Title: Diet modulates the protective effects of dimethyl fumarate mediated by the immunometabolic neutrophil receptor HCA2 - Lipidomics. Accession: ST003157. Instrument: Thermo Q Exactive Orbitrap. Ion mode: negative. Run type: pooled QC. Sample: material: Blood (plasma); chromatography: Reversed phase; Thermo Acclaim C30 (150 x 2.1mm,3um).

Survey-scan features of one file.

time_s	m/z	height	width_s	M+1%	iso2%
1255	579.873	3.7e4	16	-	-
1255	908.782	3.5e4	14	-	-
1255	1200.789	3.5e4	11	-	-
1255	892.810	3.4e4	11	-	-
1255	798.847	3.3e4	11	-	-
1255	374.907	3.3e4	90	-	-
1255	755.880	3.2e4	21	-	-
1255	866.836	3.1e4	13	-	-
1255	759.061	3.1e4	14	-	-
1255	988.791	3.1e4	14	-	-
1255	774.803	3.1e4	16	-	-
1255	1190.759	3.0e4	19	-	-
1255	827.048	3.0e4	14	-	-
1255	726.878	3.0e4	16	-	-
1258	956.868	1.7e5	16	60	-
1258	946.838	5.6e4	13	43	40
1258	621.620	4.2e4	73	-	-
1258	731.835	4.1e4	13	-	-
1258	687.892	4.0e4	16	-	-
1258	635.636	3.6e4	79	-	-
1258	788.523	3.4e4	11	-	-
1258	677.400	3.3e4	13	-	-
1258	1109.924	3.3e4	21	66	-
1260	944.865	3.3e4	24	-	-
1265	353.201	3.4e4	200	-	-
1268	325.185	1.7e5	360	22	-
1268	311.169	1.1e5	275	-	-
1268	742.489	8.2e4	14	56	14
1268	686.426	7.5e4	14	44	-
1268	676.397	7.2e4	11	-	-
1268	732.460	6.8e4	11	51	40
1268	438.098	5.6e4	14	24	-
1268	666.368	5.6e4	11	-	-
1268	428.070	5.2e4	14	-	-
1268	770.520	5.0e4	14	55	-
1268	658.395	4.6e4	11	40	-
1268	722.431	4.4e4	11	46	76
1268	760.491	4.4e4	11	-	-
1268	648.366	4.3e4	11	46	-
1268	668.366	3.9e4	11	-	-
1268	1191.925	3.8e4	16	64	24
1268	409.312	3.4e4	117	38	-
1271	1123.937	1.4e5	24	66	28
1271	932.866	1.2e5	14	62	-
1271	958.882	1.2e5	14	56	-
1271	503.882	5.2e4	14	-	-
1271	352.854	4.8e4	16	-	-
1271	420.841	4.0e4	14	-	-
1271	366.869	3.8e4	16	-	-
1271	297.153	3.8e4	181	-	-
1274	1465.968	7.8e4	19	-	-
1274	1565.962	6.9e4	19	-	-
1274	1765.948	4.8e4	19	-	-
1274	1097.920	4.1e4	22	68	23
1276	649.652	5.2e4	57	47	12
1276	663.667	3.7e4	57	48	-
1279	946.882	3.0e4	11	59	-
1284	534.926	3.1e5	14	-	-
1284	670.902	3.0e5	11	14	-
1284	792.862	2.7e5	11	-	-
1284	578.869	2.7e5	11	-	-
1284	646.857	2.7e5	11	-	-
1284	510.882	2.3e5	11	-	-
1284	738.890	2.1e5	11	-	-
1284	714.845	2.0e5	11	-	-
1284	860.849	1.7e5	11	-	-
1284	806.877	1.6e5	11	-	-
1284	782.833	1.4e5	11	-	-
1284	874.865	1.2e5	11	-	-
1284	316.948	1.1e5	11	-	-
1284	592.885	1.1e5	11	-	-
1284	928.837	1.1e5	11	16	-
1284	378.154	1.0e5	14	-	-
1284	660.873	9.9e4	11	-	-
1284	384.935	9.6e4	14	-	-
1284	605.889	9.2e4	8	-	-
1284	580.867	9.2e4	8	-	-
1284	850.820	9.0e4	11	-	-
1284	728.861	8.9e4	11	-	-
1284	565.126	8.9e4	14	-	-
1284	616.930	8.8e4	11	-	-
1284	942.852	8.7e4	11	-	-
1284	633.114	8.5e4	11	-	-
1284	701.102	7.6e4	11	-	-
1284	648.855	7.3e4	14	-	-
1284	996.824	7.3e4	11	-	-
1284	684.917	7.2e4	11	-	-
1284	630.887	7.2e4	11	-	-
1284	512.879	7.2e4	11	-	-
1284	716.842	7.0e4	14	-	-
1284	796.849	7.0e4	11	-	-
1284	524.897	6.7e4	11	-	-
1284	698.874	6.2e4	11	-	-
1284	864.837	5.8e4	14	-	-
1284	1010.840	5.6e4	11	-	-
1284	918.808	5.6e4	11	-	-
1284	932.825	5.4e4	11	-	-
1284	442.894	5.3e4	11	-	-
1284	837.077	5.2e4	17	-	-
1284	1064.813	4.8e4	11	-	-
1284	636.829	4.7e4	14	-	-
1284	784.830	4.6e4	14	-	-
1284	752.905	4.4e4	8	-	-
1284	766.861	4.1e4	11	-	-
1284	986.794	4.1e4	14	-	-
1284	568.841	4.0e4	14	-	-
1284	619.904	3.9e4	17	-	-
1284	500.853	3.9e4	11	-	-
1284	1000.811	3.9e4	14	-	-
1284	820.892	3.8e4	11	-	-
1284	1078.828	3.5e4	11	-	-
1284	570.837	3.5e4	11	-	-
1284	398.951	3.5e4	11	-	-
1284	1054.783	3.2e4	11	-	-
1284	638.826	3.1e4	11	-	-
1284	730.859	3.1e4	8	-	-
1284	712.890	3.1e4	11	-	-
1284	662.870	3.1e4	14	-	-
1287	1486.164	9.9e4	17	104	56
1287	960.898	5.4e4	14	56	-
1296	677.683	4.6e4	46	49	13
1296	705.714	3.5e4	63	-	-
1301	497.139	9.8e4	19	20	-
1301	378.154	7.3e4	19	-	-
1301	1554.228	4.5e4	19	102	50
1301	821.500	3.2e4	238	56	-
1304	578.870	3.3e5	14	11	34
1304	646.858	3.3e5	11	9	36
1304	738.890	3.2e5	11	14	-
1304	670.903	3.2e5	14	15	-
1304	860.850	3.0e5	11	20	6
1304	714.846	2.7e5	11	-	-
1304	806.878	2.7e5	11	-	-
1304	510.882	2.5e5	14	8	23
1304	782.833	2.4e5	11	14	30
1304	928.838	1.9e5	11	18	-
1304	874.866	1.9e5	11	-	-
1304	850.821	1.9e5	11	-	-
1304	942.853	1.5e5	11	-	-
1304	918.809	1.4e5	11	-	-
1304	728.861	1.4e5	11	-	-
1304	996.825	1.4e5	11	-	-
1304	660.874	1.3e5	11	-	-
1304	605.890	1.2e5	11	-	-
1304	592.886	1.2e5	14	-	-
1304	864.837	1.2e5	11	-	-
1304	796.848	1.2e5	11	-	-
1304	932.824	1.1e5	11	-	-
1304	316.948	1.1e5	14	-	-
1304	384.936	1.1e5	14	-	-
1304	716.843	1.1e5	11	-	-
1304	537.901	1.0e5	14	-	-
1304	673.877	1.0e5	11	30	-
1304	1010.841	9.5e4	11	-	-
1304	565.127	9.1e4	14	25	-
1304	633.115	8.9e4	14	-	-
1304	986.796	8.9e4	11	-	-
1304	741.865	8.6e4	11	42	-
1304	676.398	8.4e4	11	-	-
1304	752.906	7.9e4	11	-	-
1304	809.853	7.8e4	11	39	-
1304	568.841	7.6e4	14	-	-
1304	636.830	7.6e4	11	-	-
1304	701.102	7.6e4	14	28	-
1304	1064.813	7.6e4	11	-	-
1304	769.090	7.4e4	14	-	-
1304	1000.811	7.3e4	11	-	-
1304	698.875	7.3e4	11	-	-
1304	704.818	7.2e4	11	-	-
1304	852.818	7.2e4	11	-	-
1304	524.898	7.1e4	14	-	-
1304	630.887	6.9e4	14	-	-
1304	616.930	6.9e4	14	16	-
1304	820.894	6.5e4	11	-	-
1304	772.805	6.5e4	11	-	-
1304	766.862	6.5e4	11	-	-
1304	888.882	6.4e4	11	-	-
1304	837.078	6.4e4	11	-	-
1304	732.461	6.3e4	14	40	41
1304	1054.783	6.2e4	11	-	-
1304	684.918	6.1e4	14	-	-
1304	619.905	6.0e4	14	-	-
1304	1078.829	5.8e4	11	-	-
1304	905.066	5.7e4	11	-	-
1304	1132.799	5.7e4	11	-	-
1304	442.895	5.7e4	14	-	-
1304	704.429	5.6e4	11	42	-
1304	774.803	5.6e4	14	-	-
1304	834.850	5.6e4	11	-	-
1304	638.828	5.5e4	11	-	-
1304	956.869	5.3e4	11	-	-
1304	595.861	5.3e4	17	-	-
1304	760.492	5.1e4	11	-	-
1304	1068.799	5.0e4	11	-	-
1304	788.523	5.0e4	11	-	-
1304	666.369	4.9e4	14	-	-
1304	840.793	4.9e4	11	-	-
1304	500.853	4.8e4	14	-	-
1304	706.816	4.7e4	11	-	-
1304	570.838	4.6e4	14	-	-
1304	920.805	4.6e4	11	-	-
1304	648.367	4.5e4	11	-	-
1304	908.781	4.4e4	14	-	-
1304	594.883	4.2e4	14	-	-
1304	1122.771	4.2e4	11	-	-
1304	780.878	4.2e4	11	-	-
1304	848.866	4.2e4	11	-	-
1304	712.890	4.2e4	17	-	-
1304	730.860	4.1e4	11	-	-
1304	902.839	4.1e4	14	-	-
1304	824.821	4.0e4	11	-	-
1304	1024.857	4.0e4	11	-	-
1304	798.847	3.9e4	14	-	-
1304	662.871	3.8e4	14	-	-
1304	551.917	3.8e4	11	-	-
1304	1146.815	3.6e4	11	-	-
1304	678.395	3.5e4	17	-	-
1304	502.850	3.5e4	14	-	-
1304	374.907	3.4e4	14	-	-
1304	756.833	3.4e4	14	-	-
1304	694.400	3.3e4	17	-	-
1304	750.462	3.3e4	22	-	-
1304	990.782	3.3e4	14	-	-
1304	469.914	3.3e4	17	-	-
1304	934.825	3.3e4	11	-	-
1304	946.838	3.3e4	11	-	-
1304	842.790	3.2e4	17	-	-
1304	632.925	3.2e4	14	-	-
1304	854.806	3.2e4	11	-	-
1304	910.777	3.1e4	11	-	-
1304	696.398	2.9e4	17	-	-
1307	315.042	6.3e4	166	14	-
1307	866.836	4.9e4	11	-	-
1307	758.872	3.5e4	9	-	-
1320	592.886	1.3e5	177	-	-
1320	698.875	8.2e4	151	-	-
1320	568.842	7.0e4	31	-	-
1320	442.895	5.3e4	141	-	-
1320	731.836	5.1e4	92	-	-
1320	311.202	4.8e4	373	-	-
1320	500.854	4.0e4	61	-	-
1320	527.873	3.8e4	99	-	-
1320	526.896	3.0e4	117	-	-
1323	578.871	3.3e5	259	10	32
1323	714.846	3.3e5	256	-	-
1323	646.859	3.2e5	238	12	31
1323	782.834	2.6e5	256	20	35
1323	850.821	2.3e5	237	18	30
1323	510.883	2.3e5	205	-	-
1323	918.809	1.8e5	332	-	-
1323	796.850	1.5e5	235	-	-
1323	728.862	1.4e5	243	12	34
1323	605.890	1.4e5	333	-	-
1323	660.874	1.3e5	205	-	-
1323	864.838	1.3e5	255	-	-
1323	932.825	1.2e5	245	-	-
1323	1000.813	1.1e5	259	-	-
1323	673.877	1.1e5	343	29	-
1323	716.844	1.0e5	230	14	28
1323	741.865	1.0e5	257	38	-
1323	537.902	9.7e4	260	-	-
1323	1054.783	9.4e4	297	-	-
1323	565.127	8.3e4	328	25	-
1323	704.820	8.2e4	44	-	-
1323	633.115	8.2e4	239	-	-
1323	636.831	8.1e4	27	-	-
1323	809.853	8.1e4	385	46	-
1323	772.808	7.6e4	68	-	-
1323	837.078	7.4e4	352	32	-
1323	877.840	7.3e4	306	53	-
1323	524.898	7.2e4	184	-	-
1323	512.880	7.0e4	157	-	-
1323	630.888	7.0e4	155	-	-
1323	701.103	6.8e4	351	-	-
1323	766.862	6.5e4	161	-	-
1323	840.795	6.2e4	67	-	-
1323	834.850	5.6e4	151	-	-
1323	619.905	5.6e4	221	-	-
1323	823.870	5.6e4	127	-	-
1323	908.783	5.5e4	39	-	-
1323	755.881	5.3e4	215	-	-
1323	988.792	5.3e4	163	-	-
1323	976.769	5.2e4	33	-	-
1323	663.850	5.0e4	67	-	-
1323	970.827	5.0e4	14	-	-
1323	706.817	4.9e4	58	-	-
1323	774.804	4.8e4	48	-	-
1323	687.893	4.7e4	221	-	-
1323	469.914	4.6e4	73	-	-
1323	866.836	4.4e4	203	-	-
1323	891.859	4.4e4	178	-	-
1323	799.824	4.3e4	47	-	-
1323	922.797	4.2e4	54	-	-
1323	848.867	4.2e4	97	-	-
1323	662.872	4.1e4	149	-	-
1323	712.892	4.1e4	31	-	-
1323	934.824	3.9e4	238	-	-
1323	1041.043	3.9e4	93	-	-
1323	780.879	3.8e4	188	-	-
1323	564.938	3.8e4	100	-	-
1323	916.855	3.7e4	153	-	-
1323	959.848	3.5e4	57	-	-
1323	632.926	3.3e4	196	-	-
1323	330.964	3.3e4	24	-	-
1323	594.883	3.3e4	167	-	-
1323	827.050	3.2e4	31	-	-
1323	786.821	3.2e4	31	-	-
1323	854.809	3.2e4	31	-	-
1323	906.827	3.2e4	36	-	-
1323	935.800	3.1e4	53	-	-
1323	700.914	3.0e4	172	-	-
1323	984.844	3.0e4	140	-	-
1323	963.026	3.0e4	140	-	-
1323	644.904	3.0e4	161	-	-
1323	374.907	3.0e4	24	-	-
1323	1003.787	2.9e4	170	70	-
1326	945.828	6.0e4	340	72	-
1326	826.585	4.1e4	25	58	-
1326	789.527	3.6e4	20	61	-
1326	960.801	3.2e4	44	-	-
1326	824.822	3.1e4	34	-	-
1326	1082.814	3.0e4	259	-	-
1329	816.556	6.6e4	13	50	-
1329	806.527	3.6e4	23	-	-
1338	986.796	1.4e5	256	-	-
1338	1122.770	6.1e4	390	30	-
1338	920.806	5.9e4	198	-	-
1338	973.054	5.1e4	363	-	-
1338	902.839	4.8e4	165	-	-
1338	1002.812	3.5e4	208	-	-
1338	1044.754	3.2e4	187	-	-
1338	990.784	3.2e4	86	-	-
1340	1068.799	7.9e4	225	-	-
1340	867.812	3.9e4	33	-	-
1340	1001.815	3.2e4	161	-	-
1340	1052.833	3.0e4	24	-	-
1346	676.399	1.7e5	14	46	42
1346	704.430	1.3e5	9	46	36
1346	686.428	1.1e5	14	-	-
1346	648.367	1.1e5	9	40	34
1346	844.587	8.7e4	13	56	41
1346	732.461	8.4e4	14	-	-
1346	714.459	8.1e4	9	39	-
1346	666.370	8.1e4	11	45	69
1346	760.493	7.6e4	8	48	35
1346	788.524	6.2e4	14	-	-
1346	854.617	6.1e4	9	60	-
1346	694.401	5.9e4	19	47	56
1346	742.491	5.8e4	9	64	-
1346	872.619	5.8e4	14	52	43
1346	658.396	5.5e4	15	-	-
1346	770.523	5.1e4	9	-	-
1346	638.338	4.8e4	13	-	-
1346	722.433	4.7e4	11	-	-
1346	734.460	4.7e4	6	-	-
1346	834.558	4.5e4	13	71	70
1346	798.553	4.2e4	17	-	-
1346	1267.056	4.1e4	9	-	-
1346	1362.179	3.9e4	26	-	-
1346	1323.119	3.8e4	14	95	78
1346	750.464	3.8e4	19	-	-
1346	1389.209	3.3e4	15	93	49
1346	818.556	3.3e4	16	-	-
1346	640.335	3.3e4	26	-	-
1346	438.100	3.2e4	13	-	-
1346	882.647	3.2e4	37	-	-
1346	690.451	3.1e4	14	-	-
1346	928.683	2.9e4	11	-	-
1347	1295.088	4.3e4	9	85	80
1347	1305.116	3.9e4	14	-	-
1347	1334.149	3.7e4	9	51	-
1347	1156.930	3.2e4	11	-	-
1347	1351.154	3.1e4	13	114	-
1381	677.401	5.8e4	7	-	-
1381	1333.148	3.8e4	10	-	-
1381	649.370	3.2e4	19	-	-
1381	900.650	3.0e4	44	-	-
1386	835.858	3.0e4	228	-	-
1389	1070.797	3.0e4	87	-	-
1392	1098.868	3.0e4	35	-	-
1395	919.813	3.3e4	157	-	-
1396	807.884	5.5e4	256	42	-
1396	753.856	4.1e4	23	-	-
1396	760.864	3.6e4	113	-	-
1398	551.918	3.5e4	174	-	-
1399	690.883	4.3e4	89	-	-
1399	1149.791	3.7e4	275	-	-
1399	976.850	2.9e4	87	-	-
1401	1765.954	3.1e4	25	-	-
1409	930.835	4.2e4	223	-	-
1409	855.836	3.0e4	127	-	-
1411	765.877	4.6e4	201	-	-
1412	1136.787	5.7e4	242	-	-
1414	1055.789	3.1e4	102	-	-
1417	676.398	1.3e5	23	43	46
1417	704.429	1.1e5	9	-	-
1417	732.461	8.3e4	9	-	-
1417	1182.963	6.0e4	22	80	-
1417	666.369	5.7e4	9	-	-
1417	1193.992	5.3e4	158	-	-
